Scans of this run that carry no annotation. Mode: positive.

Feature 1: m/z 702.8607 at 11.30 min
mz,rel. int.
109.0728,5.1
135.0059,6.0
158.9654,9.7
175.0435,3.7
199.0958,4.5
200.9389,3.9
209.0768,5.6
224.9809,3.7
226.9521,100.0
237.1114,5.4
237.1595,3.8
294.9365,4.6
298.0212,3.9
298.9554,4.1
301.2116,4.5
303.2295,4.2
362.9256,10.1
498.9143,4.2
637.4782,12.5
638.4812,8.6
645.3641,12.0
646.3745,10.4

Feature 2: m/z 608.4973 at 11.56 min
mz,rel. int.
85.0326,11.6
109.0290,11.6
135.0062,100.0
136.0162,13.5
158.9665,24.8
200.9578,29.9
209.0801,11.6
226.9549,33.6
235.1283,12.3
237.1077,12.8
270.9785,62.2
290.9887,11.8
303.2323,12.6
306.2761,21.3
307.1543,20.7
317.1827,12.0
328.2620,17.2
329.1180,17.2
336.9325,12.0
337.1470,15.1
605.4528,20.0
606.4518,19.3

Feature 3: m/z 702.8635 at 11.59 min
mz,rel. int.
135.0069,6.6
158.9673,19.8
165.0504,4.2
169.0542,4.4
180.0790,4.5
193.9995,4.6
205.1178,4.5
212.9593,4.4
226.9522,100.0
227.9578,5.8
233.1662,4.7
235.1549,6.3
237.1084,5.8
239.0609,5.4
241.0901,4.9
298.9736,5.7
353.0915,4.8
361.2733,6.6
362.9249,17.3
430.9176,5.4
499.3717,9.1
699.5922,6.3

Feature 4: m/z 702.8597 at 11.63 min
mz,rel. int.
158.9667,20.0
177.1143,5.1
208.9575,5.9
226.9228,14.5
226.9520,100.0
227.9513,6.4
243.0241,7.7
251.1221,8.0
261.2147,6.9
267.1203,5.0
283.1588,5.5
298.0279,5.9
313.0998,5.1
347.1986,5.1
362.9258,11.6
364.9262,4.8
380.2401,4.9
430.9190,5.3
437.2454,4.8
459.2513,6.1
498.9797,4.8
499.3668,10.0

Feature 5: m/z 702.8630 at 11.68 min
mz,rel. int.
117.0966,6.7
135.0048,14.4
179.1017,5.5
181.0815,5.5
193.1469,5.4
194.0859,6.1
226.9514,100.0
227.9593,8.1
229.0397,5.6
236.1282,6.4
239.1123,7.0
270.9755,5.5
291.0966,5.8
293.1407,5.7
296.9895,6.4
298.9757,7.4
307.1625,6.3
313.1971,5.8
362.9279,17.2
430.9105,10.0
628.5363,7.4
639.4936,14.0

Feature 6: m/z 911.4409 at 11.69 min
mz,rel. int.
90.9810,7.2
111.0850,6.1
117.0342,6.0
135.0112,7.0
147.0680,5.6
147.1079,10.3
158.9714,5.3
193.0876,5.1
197.1119,5.4
209.0993,5.0
226.9522,100.0
227.9531,9.2
247.1140,5.7
270.9767,7.1
294.9465,11.2
345.0409,6.5
430.9295,6.8
431.9130,5.4
505.0884,5.0
639.5443,5.2
907.7501,5.1
909.6435,5.4

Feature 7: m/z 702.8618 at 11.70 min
mz,rel. int.
103.0193,6.5
120.9885,6.9
135.0073,10.0
138.0672,7.1
149.0271,8.6
158.9681,21.8
195.1008,7.8
205.0812,7.3
226.9519,100.0
245.0413,5.9
247.0662,7.1
289.1914,6.0
294.9410,6.7
309.1762,9.1
327.1404,7.0
347.1997,7.0
362.9237,9.5
420.1649,6.2
430.9314,6.3
467.2831,6.0
499.3830,6.9
639.4864,12.5

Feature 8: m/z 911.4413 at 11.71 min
mz,rel. int.
90.9817,6.6
103.0806,8.6
159.1412,6.2
164.0842,6.5
226.9526,100.0
232.0954,6.1
251.1200,6.1
270.9752,6.5
294.9373,8.0
362.9170,7.5
413.0428,5.8
422.8576,5.8
425.2212,10.7
427.2690,5.5
430.9147,11.3
439.1474,6.1
453.2177,7.9
524.1526,6.8
779.5068,8.1

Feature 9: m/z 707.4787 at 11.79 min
mz,rel. int.
135.0041,4.7
160.0329,2.7
181.0836,3.2
193.0845,4.1
226.9542,6.0
249.1150,2.8
251.1198,3.6
288.1792,2.9
321.1276,3.4
337.2717,5.7
338.2717,4.7
359.2547,7.2
360.1937,3.0
360.2663,3.4
389.2088,2.8
411.2126,3.3
507.2618,3.1
551.3408,3.6
552.3354,5.3
639.4950,100.0
640.4983,47.3
641.5012,10.4

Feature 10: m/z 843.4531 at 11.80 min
mz,rel. int.
90.9817,18.4
133.0883,5.4
137.0644,3.0
157.1229,2.5
158.9662,67.4
162.0523,3.0
177.1133,5.6
195.1003,6.7
226.9521,100.0
227.9553,9.6
237.1128,2.6
239.0539,2.3
270.9736,4.0
295.1564,2.3
329.2094,2.5
394.1767,2.3
439.2303,2.3
500.9563,2.6
555.2679,2.4
569.3746,2.3
639.4936,4.4
774.5374,2.8

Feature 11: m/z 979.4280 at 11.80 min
mz,rel. int.
102.1036,2.2
115.0796,2.0
158.9666,17.0
226.8983,4.6
226.9514,100.0
227.9576,3.7
309.1839,2.0
362.9293,16.2
521.2250,2.2

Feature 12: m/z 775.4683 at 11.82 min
mz,rel. int.
90.9815,2.0
158.9710,2.4
162.9997,2.9
175.0017,2.1
191.1290,2.0
215.1445,2.4
226.9523,4.3
257.1420,2.6
291.1534,3.5
293.1345,2.5
303.2283,3.4
319.2294,2.0
337.2751,6.0
359.2534,3.2
408.2077,2.7
431.2239,2.1
639.4957,100.0
640.4958,52.5
641.4975,11.3
642.5105,2.0
773.4236,2.1

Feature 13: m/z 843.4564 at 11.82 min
mz,rel. int.
90.9820,19.1
124.0558,2.1
133.0863,2.9
158.9659,67.3
160.9677,4.0
181.0904,2.1
223.0922,2.1
225.1832,2.3
226.9520,100.0
227.9550,6.9
228.9545,3.7
235.1322,2.2
261.0547,2.1
270.9702,2.3
315.1743,2.2
324.1543,2.0
362.8835,2.2
362.9261,3.4
459.2941,2.9
639.4935,3.2
640.4858,3.2

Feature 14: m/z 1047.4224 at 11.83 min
mz,rel. int.
123.0314,3.3
181.0888,4.0
221.1109,6.0
226.9518,100.0
227.9546,6.8
291.0918,3.3
294.9410,23.0
295.1218,5.1
353.1533,4.6
362.9266,57.8
363.9278,6.1
372.9469,4.1
380.1890,4.3
383.1713,3.8
429.2564,3.3
430.9117,29.1
431.9194,3.8
432.2418,3.6
453.2421,3.6
497.2707,3.3
510.2531,4.4
639.4985,3.4

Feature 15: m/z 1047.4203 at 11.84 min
mz,rel. int.
158.9671,9.7
175.0426,3.9
225.1063,4.1
226.9504,100.0
227.9613,8.6
269.1018,4.3
294.9415,24.1
298.9670,3.6
358.0580,3.9
362.9274,36.9
363.9270,5.2
428.1277,3.8
430.9096,28.2
431.9064,3.9
432.9124,3.6
639.4894,7.0
879.6920,4.7

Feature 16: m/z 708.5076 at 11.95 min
mz,rel. int.
135.0058,6.9
179.0826,6.7
226.9535,12.1
298.0307,8.2
303.2333,7.4
359.2465,6.7
439.1930,11.2
495.2640,68.1
496.2753,12.1
551.2406,7.7
551.3315,68.9
552.3395,19.7
553.3726,7.4
607.3915,100.0
608.3931,30.9
609.4035,9.0
639.4910,88.7
640.5076,45.6
641.5096,10.6
663.4514,34.8
664.4598,27.6
665.4713,9.1

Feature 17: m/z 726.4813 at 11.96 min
mz,rel. int.
685.4363,100.0
686.4391,49.0
687.4424,12.0
688.4361,2.1

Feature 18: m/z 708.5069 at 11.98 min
mz,rel. int.
135.0014,7.6
226.9483,8.8
270.9783,9.5
362.9199,5.3
439.1960,13.1
495.2686,48.5
496.2624,17.2
497.2524,5.6
551.3286,92.9
552.3223,14.0
552.3448,18.8
553.3588,6.4
607.3177,8.8
607.3886,100.0
608.3894,44.9
609.3928,12.7
639.4932,63.8
640.4921,28.8
641.5051,7.8
663.4482,61.0
664.4562,31.2
665.4703,12.9

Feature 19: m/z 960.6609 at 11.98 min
mz,rel. int.
215.1558,7.2
221.1208,5.3
226.9516,63.6
249.1543,6.4
265.1086,5.5
275.0679,5.7
293.1328,12.1
294.1236,7.1
294.9425,43.7
295.1511,100.0
296.1546,29.7
297.1282,21.7
297.1680,21.3
298.9725,5.3
322.9752,6.3
430.9198,5.6
457.1312,6.5
685.4338,13.0
686.4501,17.1
824.0078,6.3
890.0103,5.8
927.6298,5.5

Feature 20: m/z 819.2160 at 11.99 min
mz,rel. int.
117.0943,7.0
133.0931,8.7
135.0078,7.1
145.1187,6.2
158.9612,12.9
215.0267,5.6
226.9493,14.6
227.9550,7.1
236.0658,7.1
249.1530,7.1
251.1602,7.4
255.0624,6.5
304.9557,5.7
309.7140,6.5
351.1764,7.1
481.0305,6.0
516.9397,9.1
683.0069,5.8
685.4368,100.0
686.4448,31.1
753.4128,6.0
809.5219,6.4

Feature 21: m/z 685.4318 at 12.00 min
mz,rel. int.
685.4345,100.0

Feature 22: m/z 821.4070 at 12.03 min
mz,rel. int.
134.9855,6.0
135.0065,8.5
139.0754,6.1
158.1222,9.8
159.0485,6.7
213.1075,6.0
226.9547,7.2
282.1022,6.7
320.9428,6.0
373.0539,6.0
439.2999,6.8
443.9412,7.9
447.2964,8.3
479.2171,7.2
521.3873,7.1
523.1923,6.5
614.2527,6.8
685.3317,6.4
685.4329,100.0
686.4332,42.8
687.4517,20.0
799.5459,7.0

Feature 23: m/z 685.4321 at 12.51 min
mz,rel. int.
87.0451,2.7
123.0424,2.6
137.0563,3.8
148.9901,3.1
165.0589,4.0
177.1000,2.9
177.1173,3.7
205.0512,4.3
219.1032,2.8
223.0906,2.7
226.9526,3.1
249.1134,2.5
261.0344,2.5
270.9812,2.6
333.1270,2.8
343.0020,2.9
419.3449,2.8
481.2011,4.3
485.3479,2.8
615.4913,3.1
682.4614,3.9
685.4332,100.0

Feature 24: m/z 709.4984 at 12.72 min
mz,rel. int.
158.9739,7.0
162.0530,5.8
175.0382,9.7
226.9466,7.0
235.1221,5.7
251.1237,14.4
265.1445,6.2
270.9814,7.9
298.9757,7.0
311.1688,7.0
315.1161,5.9
372.0980,5.9
383.1080,7.0
423.2466,6.6
437.1657,6.7
439.2303,5.9
495.2464,6.0
607.3895,11.7
641.5054,100.0
642.5125,33.0
643.5192,7.7
663.4583,7.0

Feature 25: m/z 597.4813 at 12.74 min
mz,rel. int.
132.9895,10.9
152.0484,5.8
158.9661,7.7
176.9810,5.5
181.0690,5.1
195.0956,9.0
197.0781,5.7
216.1090,5.0
219.0957,5.1
219.1341,5.3
226.1543,5.3
226.9548,6.5
279.1266,4.9
281.1243,6.6
291.1155,6.7
295.1431,6.6
309.1638,5.6
323.1479,6.2
349.1789,5.8
383.2155,5.5
595.3883,9.4
597.4839,100.0

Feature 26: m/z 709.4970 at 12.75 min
mz,rel. int.
90.9839,5.2
123.0468,5.2
135.0023,7.4
137.0072,6.0
156.9933,6.2
215.0264,6.5
224.9759,5.4
229.0092,6.4
237.1151,6.8
279.1569,8.3
295.1555,6.2
305.1005,7.2
308.1662,5.6
325.1607,5.5
339.2869,7.8
362.2815,5.4
435.2418,5.8
495.2603,5.7
641.5081,100.0
642.5059,55.0
643.5092,12.2
663.5014,5.2

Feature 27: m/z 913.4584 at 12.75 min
mz,rel. int.
123.0493,3.2
158.9651,18.5
169.0481,3.5
202.9906,3.2
205.1552,3.2
226.9519,100.0
228.9694,4.5
244.9624,3.3
249.0647,3.4
281.1294,3.9
293.1329,4.8
294.9434,16.4
295.1116,3.2
296.9364,3.6
298.0328,3.3
335.1423,3.3
337.1699,3.2
366.0515,2.9
395.2228,3.5
532.0336,3.0

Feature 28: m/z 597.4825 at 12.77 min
mz,rel. int.
123.0339,4.8
158.9654,7.2
179.0698,4.2
181.0842,5.9
191.0267,7.5
211.0446,4.3
226.1050,4.2
226.9384,4.9
251.0904,6.0
251.1210,5.0
253.1015,4.4
263.1227,4.1
277.1070,5.4
281.1460,4.3
296.1549,4.3
300.2912,4.0
329.1980,4.8
335.1867,4.7
341.1613,4.6
351.1697,4.3
394.0894,4.2
597.4802,100.0

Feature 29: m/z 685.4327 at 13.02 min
mz,rel. int.
146.9865,6.0
152.0753,5.8
158.9763,6.5
205.0486,7.2
234.1898,7.1
255.1337,6.8
265.1752,5.7
270.9760,8.3
279.1190,10.4
313.0414,5.4
332.1344,5.7
367.1735,8.3
386.2301,5.4
411.1990,5.9
436.1143,5.3
567.1971,5.4
683.6184,5.4
685.4315,100.0

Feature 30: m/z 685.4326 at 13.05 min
mz,rel. int.
157.1049,6.1
166.0958,6.1
171.1373,5.8
175.0390,6.7
182.9725,5.8
198.0828,6.8
226.9514,9.0
227.9547,5.6
235.0963,6.1
237.1264,10.8
264.1253,6.3
278.0598,6.0
342.9820,7.2
389.2368,6.4
391.2181,7.1
415.2427,5.9
416.1940,5.7
417.0972,5.8
478.4631,6.4
482.9435,6.1
513.3428,7.0
685.4335,100.0

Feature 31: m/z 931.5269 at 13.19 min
mz,rel. int.
99.0858,9.7
133.0860,5.3
145.1254,7.8
239.1321,5.9
283.0091,6.2
286.9884,93.8
304.9950,10.9
324.9927,12.1
573.2837,5.1
594.8292,5.5
649.2440,5.0
722.8452,5.4
742.9401,5.4
778.6727,6.0
791.7394,7.1
806.5548,5.7
818.7070,5.0
929.5049,5.8
931.5250,100.0

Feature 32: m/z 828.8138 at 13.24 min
mz,rel. int.
162.1022,7.0
164.9232,5.1
184.0665,8.3
200.9503,11.2
216.9206,22.3
226.9512,100.0
336.9290,7.5
352.8969,12.2
362.9221,18.4
420.8844,33.7
422.8824,8.8
423.1090,5.4
430.9087,7.0
432.8626,5.6
435.2716,6.1
488.8751,5.9
489.8840,5.6
624.7692,6.0
650.8682,4.9
701.1515,4.9
741.5040,5.6
823.2925,4.9

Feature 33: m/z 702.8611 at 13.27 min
mz,rel. int.
90.9816,3.8
158.9658,17.3
226.9511,100.0
227.9614,3.8
294.9358,6.4
362.9223,11.4
363.9329,2.3
430.9124,6.4
498.8986,3.1

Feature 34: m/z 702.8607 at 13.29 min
mz,rel. int.
158.9657,14.5
200.9489,3.0
226.9508,100.0
227.9601,2.2
294.9414,7.7
362.9276,20.6
363.9328,2.7
378.9095,2.1
430.9113,8.5
431.9109,3.6

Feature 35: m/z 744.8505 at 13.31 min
mz,rel. int.
158.9685,13.5
184.0764,4.5
192.1292,4.7
200.9522,100.0
226.9527,41.2
270.9758,6.3
271.9982,5.0
294.9510,5.1
336.9232,60.5
337.9097,5.7
404.9186,16.6
430.9321,4.7
514.8875,5.1
583.3063,6.3

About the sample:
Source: Mus musculus
Acquired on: maXis 4G
Sample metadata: material: feces; extract: methanol-water (7:3); time: time point 1; treatment: phenylalanocholic, leucocholic and tyrosocholic acid gavage
Dataset: Bile acids gavage experiment
MassIVE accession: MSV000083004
